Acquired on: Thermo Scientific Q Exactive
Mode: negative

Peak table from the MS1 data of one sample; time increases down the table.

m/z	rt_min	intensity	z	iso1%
327.181	10.29	4.4e4	-	-
123.946	10.29	4.3e4	-	-
92.928	10.31	3.6e5	-	-
116.972	10.31	2.7e5	-	-
130.066	10.31	1.8e5	-	-
120.020	10.31	8.7e4	-	-
130.051	10.31	8.4e4	-	-
150.948	10.31	6.6e4	-	-
84.009	10.31	5.5e4	-	-
112.040	10.31	5.4e4	-	-
180.926	10.31	5.0e4	-	-
130.024	10.31	4.1e4	-	-
117.019	10.33	2.8e5	-	-
199.055	10.36	3.1e5	-	-
119.035	10.36	1.6e5	-	-
130.119	10.36	4.8e4	-	-
148.906	10.38	9.5e4	-	-
213.015	10.38	4.5e4	-	-
222.937	10.38	4.5e4	-	-
128.072	10.40	3.1e5	-	-
136.991	10.40	5.1e4	-	-
180.037	10.40	4.6e4	-	-
112.985	10.43	1.4e5	-	-
286.078	10.43	1.2e5	-	-
90.971	10.43	1.1e5	-	-
159.023	10.43	4.7e4	-	-
175.984	10.45	2.6e5	-	-
151.061	10.45	1.5e5	-	-
301.120	10.45	9.6e4	-	-
101.981	10.47	6.1e4	-	-
239.059	10.47	4.4e4	-	-
149.043	10.50	1.8e5	-	-
100.040	10.50	1.5e5	-	-
244.031	10.50	1.1e5	-	-
222.012	10.50	1.0e5	-	-
264.022	10.50	9.9e4	-	-
149.041	10.50	8.7e4	-	-
158.939	10.50	8.2e4	-	-
239.978	10.50	4.4e4	-	-
306.033	10.52	1.3e5	-	-
